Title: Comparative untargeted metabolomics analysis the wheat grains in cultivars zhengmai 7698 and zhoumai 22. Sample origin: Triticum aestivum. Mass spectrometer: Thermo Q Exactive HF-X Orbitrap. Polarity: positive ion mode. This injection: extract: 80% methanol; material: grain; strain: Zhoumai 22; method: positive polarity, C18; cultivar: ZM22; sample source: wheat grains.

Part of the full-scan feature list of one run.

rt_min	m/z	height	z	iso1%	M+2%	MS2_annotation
8.30	346.2715	3.4e7	1	22	-
8.33	321.2396	4.3e8	1	21	2
8.33	319.2241	1.5e8	1	19	2
8.33	343.2218	9.4e7	1	19	2
8.33	281.2474	3.4e7	1	20	-
8.34	537.3032	5.1e7	1	31	6
8.35	348.2871	5.0e7	1	22	3
8.43	149.0120	1.1e8	-	-	-
8.44	540.3059	3.2e7	1	29	5
8.46	485.1123	4.2e7	1	40	24
8.52	701.3711	4.2e8	1	37	10
8.52	274.2138	2.6e8	1	17	1
8.52	537.3030	2.1e8	1	30	6
8.52	252.2321	7.0e7	1	18	2
8.59	149.0120	1.1e8	-	-	-
8.65	149.0120	9.7e7	-	-	-
8.65	490.2900	3.6e7	1	24	4	LPC 14:0, C22H46NO7P [M+Na]+
8.65	344.2557	8.4e7	1	21	2
8.66	540.3055	3.0e8	1	28	5	C26H48NNaO7P+
8.66	518.3237	2.2e8	1	29	5
8.66	270.3154	3.2e7	1	20	-	C18H40N+
8.69	701.3707	1.4e9	1	37	10
8.69	359.1717	8.5e7	2	34	-
8.69	263.2368	5.0e7	1	16	-	C18H31O+
8.69	355.2839	3.3e7	1	21	-
8.71	228.2320	7.1e8	1	16	1	C14H30NO+
8.71	250.2138	5.1e8	1	15	1
8.76	262.2140	5.7e7	1	16	-
8.76	240.2321	3.6e7	1	16	-
8.77	500.2743	8.9e7	1	27	4
8.77	478.2925	5.3e7	1	26	5
8.77	337.2734	3.7e7	1	23	-	C21H37O3+
8.78	627.3345	4.7e7	1	32	9	C30H52NaO12+
8.79	149.0120	9.3e7	-	-	-
8.81	375.2502	1.2e8	1	22	3
8.81	483.2714	3.8e7	1	30	5
8.82	321.2398	6.9e7	1	20	-
8.84	539.3184	5.2e8	1	30	5
8.87	447.2866	4.2e7	1	32	-
8.87	261.2212	4.2e7	1	19	-
8.87	937.5847	4.2e7	1	53	17
8.88	300.2293	6.5e8	1	21	2
8.88	278.2476	1.7e8	1	20	2	C18H32NO+
8.88	807.5690	1.6e8	1	27	-
8.88	874.5526	4.1e7	-	-	-
8.94	325.2345	4.7e8	1	18	2
8.95	276.2294	1.8e9	1	19	1
8.95	254.2475	1.2e9	1	18	1	C16H32NO+
8.95	338.2000	6.7e7	1	20	-
8.95	237.2213	5.4e7	1	16	-
8.95	529.4700	3.3e7	1	31	-
8.95	219.2107	3.1e7	1	18	-
8.96	116.9861	4.2e7	-	-	-
8.96	375.2500	6.5e8	1	23	3
8.96	353.2683	5.9e7	1	25	-
8.96	279.6469	3.3e7	2	28	-
8.96	184.0733	3.3e7	-	-	-
8.97	542.3211	6.6e8	1	29	6
8.97	520.3393	5.2e8	1	28	6
8.97	500.2742	4.7e8	1	26	5
8.97	478.2923	3.7e8	1	26	4
8.97	522.2564	9.1e7	-	-	-
8.97	610.3087	4.3e7	1	30	7
8.97	457.2322	4.0e7	1	26	-
8.97	483.2478	3.6e7	1	27	-
8.98	629.4019	3.9e7	1	38	10
8.99	806.5648	3.5e8	-	-	-
9.00	337.2734	6.0e7	1	21	-
9.02	539.3182	1.7e9	1	31	6
9.02	263.2368	5.2e7	1	18	-	C18H31O+
9.02	278.1455	4.1e7	2	33	-
9.02	355.2839	3.7e7	1	27	-	C21H39O4+
9.03	677.3711	2.2e8	1	34	7
9.06	306.2789	5.1e7	1	21	-
9.08	339.1574	4.1e7	1	16	-
9.12	804.5503	7.5e8	1	50	-
9.12	872.5379	8.6e7	1	47	-
9.12	410.7615	3.5e7	2	47	-
9.13	149.0121	8.2e7	-	-	-
9.13	504.3056	5.5e7	1	25	-
9.13	116.9860	4.9e7	-	-	-
9.13	482.3236	3.8e7	1	26	5
9.17	346.2711	4.3e8	1	22	3
9.17	324.2894	1.5e8	1	20	3	C20H38NO2+
9.17	264.2296	6.7e7	1	15	-
9.17	351.2502	3.7e7	1	19	-
9.18	242.2476	1.2e8	1	17	-
9.19	610.3085	1.5e8	1	29	6
9.19	1323.8830	4.1e7	1	73	63
9.20	542.3206	3.1e9	1	29	5	C26H50NNaO7P+
9.20	483.2477	1.9e8	1	28	4
9.20	1061.6530	1.3e8	1	60	20
9.20	279.6468	1.1e8	2	30	-
9.20	539.8147	4.3e7	1	8	-
9.20	1129.6404	3.1e7	1	61	18
9.21	520.3389	2.7e9	1	29	5
9.21	1039.6710	1.4e8	1	55	20
9.21	604.2917	4.3e7	1	34	-
9.22	1301.9011	1.2e8	1	83	64
9.22	419.2746	3.4e7	2	51	-
9.25	703.3868	3.9e7	1	29	11
9.29	581.5013	1.2e8	1	36	8
9.30	302.2610	9.0e7	1	18	-
9.30	280.2775	3.8e7	-	-	-
9.32	377.2659	5.8e8	1	23	3
9.32	476.2746	9.9e7	1	27	-	LPE 16:0, C21H44NO7P [M+Na]+
9.32	454.2926	9.0e7	1	25	-	LPE 16:0, C21H44NO7P [M+H]+
9.32	109.1014	3.1e7	1	12	-
9.34	142.1226	3.3e7	1	15	-
9.34	302.2451	1.1e10	-	-	-
9.34	559.5193	6.4e8	1	40	-	C36H67N2O2+
9.35	280.2632	5.1e9	1	21	2	C18H34NO+
9.35	263.2367	1.3e9	1	20	2	C18H31O+
9.35	245.2263	3.6e8	1	21	-	C18H29+
9.35	518.3216	2.0e8	1	28	-	C24H50NNaO7P+
9.35	198.1854	7.0e7	-	-	-
9.35	184.1697	6.0e7	-	-	-
9.35	299.2370	5.0e7	1	14	-
9.35	224.2010	3.8e7	1	19	-
9.35	156.1383	3.7e7	1	11	-
9.36	496.3394	2.3e8	1	28	5	LPC 16:0, C24H50NO7P [M+H]+
9.36	515.3190	7.0e7	1	33	7
9.36	170.1540	4.0e7	-	-	-
9.36	175.1483	3.1e7	-	-	-
9.37	303.2484	2.2e9	1	10	1
9.37	561.5260	4.9e7	-	-	-
9.37	438.8648	3.4e7	2	65	-
9.37	210.1853	3.2e7	1	18	-
9.37	302.2656	9.2e7	1	21	-
9.37	531.2692	8.0e7	-	-	-
9.37	553.2513	5.5e7	1	27	-
9.37	302.2187	4.6e7	1	18	-
9.37	212.2010	3.4e7	1	15	-
9.38	370.2329	5.0e7	-	-	-
9.39	364.2157	1.8e8	1	21	-
9.40	302.2712	6.3e7	1	21	-
9.40	302.2834	4.2e7	1	18	-
9.40	302.2129	3.6e7	1	17	-
9.40	302.2014	3.2e7	-	-	-
9.40	339.2502	3.1e7	1	27	15
9.41	268.2635	9.4e7	1	19	-
9.41	290.2453	9.5e7	1	21	-
9.42	585.4125	3.2e7	1	42	-
9.43	116.9861	3.1e7	-	-	-
9.47	782.5685	1.1e9	1	48	-
9.47	784.5826	4.9e8	1	41	-
9.47	716.5220	7.9e7	1	45	-	PE 34:2, C39H74NO8P [M+H]+
9.47	799.5325	6.0e7	1	54	18
9.47	575.5031	4.4e7	1	39	10	C37H68O5 [M+H-H2O]+
9.48	377.2656	7.6e9	1	24	3
9.48	337.2735	2.1e8	1	21	3
9.48	355.2841	2.0e8	1	26	3	C21H39O4+
9.48	439.2366	7.8e7	1	24	4
9.48	445.2534	7.1e7	1	25	5
9.48	374.2578	4.8e7	2	50	-
9.48	372.3106	4.2e7	1	24	-	C21H42NO4+
9.48	317.1789	3.2e7	1	19	-
9.49	323.1956	2.0e8	1	20	3
9.49	738.5040	5.3e7	-	-	-	C39H74NO8P [M+Na]+
9.50	301.2139	3.6e7	-	-	-
9.56	544.3371	1.0e8	1	29	4
9.56	522.3552	6.9e7	1	29	5	LPC 18:1, C26H52NO7P [M+H]+
9.56	116.9861	3.5e7	-	-	-
9.57	541.3344	6.4e7	1	23	-
9.58	586.3089	1.4e8	1	30	6
9.58	267.6470	3.7e7	2	28	-
9.59	518.3210	2.5e9	1	27	4
9.59	459.2478	2.0e8	1	22	3
9.59	1277.9018	7.9e7	1	78	70
9.59	1013.6535	6.1e7	1	52	16	C48H100N2NaO14P2+
9.59	580.2918	3.6e7	1	30	-
9.60	515.3132	3.5e7	2	62	-
9.61	496.3390	2.7e9	1	27	5
9.61	991.6717	1.1e8	1	61	18	C48H101N2O14P2+
9.62	395.2750	3.3e7	2	47	-
9.63	372.2420	3.1e7	1	22	-
9.64	511.5195	4.4e8	1	36	6	C32H67N2O2+
9.64	533.5014	3.7e8	1	37	6	C32H66N2NaO2+
9.64	256.2632	9.8e9	1	18	2
9.64	278.2452	4.6e9	1	19	2
9.64	340.2159	6.7e7	1	21	-
9.68	774.5639	3.5e7	1	45	11	C42H81NO9P+
9.71	116.9861	3.7e7	-	-	-
9.72	599.5032	3.2e7	1	45	-
9.73	617.5136	1.4e8	1	42	11
9.73	760.5844	6.7e7	-	-	-	PC 34:1, C42H82NO8P [M+H]+
9.74	963.6007	8.7e8	1	56	18
9.75	226.9515	3.7e7	1	4	-
9.75	116.9861	3.7e7	-	-	-
9.76	348.2871	9.5e7	1	20	-
9.76	761.5884	3.3e7	-	-	-
9.78	469.3651	3.5e7	1	29	-
9.79	544.3372	9.7e7	1	33	7
9.79	415.2365	4.4e7	1	23	-
9.80	313.2737	1.3e8	1	23	-	C19H37O3+
9.80	421.2536	3.8e7	1	25	-
9.81	353.2657	3.7e9	1	21	3
9.81	634.5379	1.1e8	1	44	9
9.81	282.2935	9.9e7	-	-	-
9.81	304.2772	8.6e7	-	-	-
9.81	331.2842	5.2e7	1	19	-
9.83	522.3553	4.5e8	1	28	6
9.83	283.2674	3.7e7	-	-	-
9.84	583.0257	6.0e7	2	41	-
9.84	156.1384	5.9e7	1	14	-
9.84	121.1014	4.2e7	-	-	-
9.84	177.1639	4.0e7	1	19	-
9.84	163.1482	4.0e7	1	19	-
9.84	109.1015	3.3e7	-	-	-
9.85	585.5326	5.6e8	1	43	-
9.85	198.1854	1.1e8	1	15	-
9.85	149.1326	5.6e7	1	14	-
9.85	142.1227	5.5e7	-	-	-
9.85	114.0916	3.6e7	-	-	-
9.85	265.2525	1.1e9	1	20	3	C18H33O+
9.85	170.1540	6.9e7	1	15	-
9.85	128.1071	5.1e7	-	-	-
9.86	282.2789	2.1e10	1	20	2
9.86	304.2608	1.4e10	1	21	2
9.86	563.5505	4.2e9	1	41	8	C36H71N2O2+
9.86	247.2420	5.5e8	1	21	-	C18H31+
9.86	226.2166	1.4e8	1	18	-	C14H28NO+
9.86	240.2323	1.2e8	1	14	-
9.86	212.2010	1.2e8	1	16	-
9.86	184.1697	8.5e7	-	-	-
9.86	582.5243	6.9e7	1	36	-
9.86	135.1168	5.1e7	-	-	-
9.86	240.2686	4.4e7	1	21	-
9.86	264.2688	3.8e7	-	-	-	C18H34N+
9.87	587.5394	4.9e7	-	-	-
9.89	301.2526	4.0e7	-	-	-
9.90	304.2284	4.2e7	1	20	-
9.91	507.2695	5.2e7	1	27	-	C22H45NaO9P+
9.91	304.2936	5.1e7	-	-	-
9.93	282.2935	1.3e8	-	-	-
9.93	304.2772	1.2e8	-	-	-
9.93	304.2344	6.1e7	1	18	-
9.93	441.8885	5.5e7	2	53	-
9.93	282.3132	4.0e7	-	-	-
9.93	304.2991	3.9e7	-	-	-
9.93	304.1644	3.5e7	-	-	-
9.93	366.2315	1.2e8	1	21	-
9.93	397.2925	6.3e7	1	23	-
9.94	372.2485	5.3e7	1	19	-
9.98	600.4662	5.8e7	1	34	8
10.02	351.2207	1.1e8	1	21	3
10.02	627.4335	1.0e8	1	40	-
10.02	319.1945	9.3e7	1	18	3
10.02	303.2296	3.0e7	-	-	-
10.03	325.2111	1.0e9	1	20	2
10.04	804.5510	2.2e8	1	50	-
10.04	806.5653	1.2e8	1	43	-
10.04	537.5354	6.4e7	1	40	-	C34H69N2O2+
10.04	465.2977	3.8e7	1	30	-
10.05	379.2814	1.4e9	1	24	3
10.05	777.5487	1.3e8	1	49	17
10.05	339.2895	3.4e7	1	20	-	C21H39O3+
10.06	393.1987	5.9e7	1	26	-
10.08	270.2792	7.8e7	1	19	-
10.08	292.2612	6.9e7	1	19	-
10.08	461.1864	4.4e7	1	19	-
10.09	559.5171	3.5e8	1	38	7
10.13	149.0122	6.3e7	-	-	-
10.15	116.9861	3.8e7	-	-	-
10.16	149.0121	6.3e7	-	-	-
10.18	330.2765	2.8e8	1	22	2
10.18	308.2947	6.3e7	1	23	2
10.20	323.2556	1.8e8	1	20	2
10.21	959.5699	4.9e7	1	58	19
10.25	599.4281	2.0e8	1	39	8
10.25	367.2818	8.3e7	1	22	3
10.27	318.2767	8.4e7	1	20	-
10.27	296.2948	4.1e7	1	19	-	C19H38NO+
10.33	523.3604	4.8e7	1	37	-
10.36	615.4952	1.6e9	1	41	9
10.36	808.5818	3.0e8	1	47	14
10.36	575.5032	1.8e8	1	40	9
10.36	643.5270	4.7e7	1	46	11
10.36	437.1859	4.3e7	1	18	-
10.36	653.4751	3.2e7	1	44	13
10.36	689.4959	3.1e7	1	45	-
10.37	786.5999	4.9e8	1	47	13	PC 36:2, C44H84NO8P [M+H]+
10.37	327.2205	6.4e7	1	19	-
10.37	758.5692	5.2e7	1	48	-	PC 34:2, C42H80NO8P [M+H]+
10.37	579.4335	4.5e7	1	35	7
10.38	301.2112	2.5e8	1	17	2
10.38	369.1987	7.7e7	1	20	-
10.38	359.2467	6.3e7	1	18	-
10.40	742.5378	1.2e8	1	41	19	PE 36:3, C41H76NO8P [M+H]+
10.40	738.5040	5.6e7	1	41	-
10.41	631.4911	6.5e7	1	40	10
10.45	1039.7933	3.0e7	1	79	28
10.46	447.2863	2.3e9	1	32	5
10.46	425.3047	2.7e8	1	30	5
10.46	449.3386	2.0e8	1	32	6
10.46	427.3569	9.4e7	1	34	5	C29H47O2+
10.46	871.5843	9.4e7	1	62	21	C56H80NaO6+
10.46	764.5197	6.5e7	-	-	-	C41H76NO8P [M+Na]+
10.46	601.5189	5.2e7	1	44	-	C39H69O4+
10.46	167.0703	4.1e7	1	11	-
10.49	765.5232	3.3e7	-	-	-
10.50	445.2713	3.8e7	1	29	-	C28H38NaO3+
10.51	465.3338	4.0e7	1	33	-
10.51	437.2043	3.1e7	1	22	-
10.52	284.2945	3.1e9	1	20	2
10.52	306.2764	2.4e9	1	21	2
10.52	589.5640	1.5e8	1	38	9
10.52	567.5820	1.3e8	1	39	8
10.55	613.4801	9.0e7	1	42	-
10.58	413.2659	3.0e8	1	27	4
10.58	524.3710	1.2e8	1	30	5
10.58	941.6167	8.5e7	1	52	17
10.58	546.3528	8.2e7	1	28	7
10.58	591.4959	5.2e7	1	39	-
10.58	463.2016	4.4e7	1	23	-
10.59	327.2267	3.7e8	1	20	2
10.59	395.2143	6.1e7	1	24	-
10.59	353.2362	5.7e7	1	23	-
10.59	631.4647	3.8e7	1	40	9
10.62	802.5352	2.4e8	1	48	-	C44H78NNaO8P+
10.62	435.3596	1.3e8	1	31	5
10.67	381.2971	4.8e9	1	24	3
10.67	780.5533	5.6e8	1	49	-	PC 36:5, C44H78NO8P [M+H]+
10.67	393.2972	4.6e8	1	25	4
10.67	341.3050	1.8e8	1	26	3
10.67	413.3777	1.3e8	1	31	5
10.67	359.3154	7.6e7	1	22	-	MG 18:0, C21H42O4 [M+H]+
10.67	449.2851	6.7e7	1	25	5
10.67	739.6058	3.9e7	1	50	15
10.67	443.2683	3.4e7	1	27	-
10.68	690.6005	9.7e7	1	47	12
10.71	332.2921	5.7e9	1	23	3
10.71	310.3102	4.3e9	1	23	3
10.71	619.6133	5.6e8	1	44	10
10.71	293.2838	2.4e8	1	21	3
10.71	641.5954	1.4e8	1	45	10
10.71	275.2733	8.3e7	1	23	-	C20H35+
10.72	400.2800	3.5e7	1	30	-
10.73	394.2628	3.6e7	1	28	-
10.74	332.3157	3.9e7	1	22	-
10.78	425.3235	4.9e7	1	26	-
10.82	647.3635	3.3e7	1	40	10
10.83	857.5147	5.3e7	1	48	-
10.83	313.2736	4.9e7	1	23	-
10.84	615.4953	1.5e9	1	41	-
10.84	575.5033	7.9e7	1	40	-	C37H67O4+
10.84	435.2870	5.9e7	1	29	4
10.84	879.4967	3.5e7	1	45	26
10.87	619.5280	3.3e7	-	-	-
10.90	449.3389	3.2e7	1	32	-
10.91	613.4803	9.9e7	1	42	-
10.92	803.5657	2.7e8	1	49	15
10.92	643.5273	3.7e7	1	46	-
10.93	671.4853	3.7e7	1	49	-
10.95	226.9515	9.9e7	-	-	-
10.95	405.3725	8.0e7	1	32	5	C27H49O2+
10.95	463.3180	6.0e7	1	31	4
10.95	1277.9424	5.9e7	1	85	43
10.96	775.5324	3.3e7	1	50	-
11.00	685.4349	1.2e9	1	47	11
11.00	663.4532	5.1e8	1	46	10
11.00	1347.8818	1.7e8	1	96	44
11.00	607.3908	5.2e7	1	37	9	C38H56O4P+
11.01	740.5219	7.0e8	1	45	13	PE 36:4, C41H74NO8P [M+H]+
11.01	599.5029	3.4e8	1	43	10
11.01	762.5037	2.3e8	1	44	13
11.01	1301.9420	1.0e8	1	86	40
11.01	784.4863	4.8e7	1	46	14
11.01	701.4089	4.4e7	1	49	15
11.01	810.5993	3.4e7	1	46	-
11.03	783.5714	6.4e7	-	-	-
11.04	786.5998	2.4e8	1	49	13	PC 36:2, C44H84NO8P [M+H]+
11.04	784.5836	9.5e7	1	45	-
11.06	639.4953	9.3e8	1	43	-
11.08	939.6009	7.4e8	1	54	18
11.09	979.5960	3.2e7	1	57	18
11.10	797.5168	9.2e7	1	49	14
11.10	629.4750	3.0e7	1	38	-
11.12	736.5332	8.8e7	1	44	10
11.12	656.4952	3.7e7	1	23	-
11.15	730.5377	1.2e8	1	48	-	PC 32:2, C40H76NO8P [M+H]+
11.17	772.5844	3.5e7	1	49	-	C43H83NO8P+
11.18	961.5851	3.2e8	1	57	18
11.18	655.4917	7.7e7	-	-	-
11.18	642.5142	6.3e7	-	-	-
11.19	671.4855	1.1e8	1	43	-
11.22	306.2788	2.1e8	1	20	2	C20H36NO+
11.23	641.5070	1.5e8	-	-	-
11.25	801.5475	2.0e9	1	49	14
11.25	617.5129	3.4e8	1	41	10
11.25	337.2734	8.7e7	1	23	3	C21H37O3+
11.25	734.5687	3.9e7	1	45	12
11.25	796.5923	3.1e7	1	51	16
11.26	817.5210	3.4e7	1	47	18
11.27	565.5662	5.0e7	1	44	10	C36H73N2O2+
11.31	758.5683	2.6e9	1	45	13	PC 34:2, C42H80NO8P [M+H]+
11.31	587.5480	1.6e8	1	39	8
11.32	673.5005	2.1e8	1	44	10
11.35	782.5638	1.5e8	-	-	-
11.35	721.4772	3.2e7	1	44	11
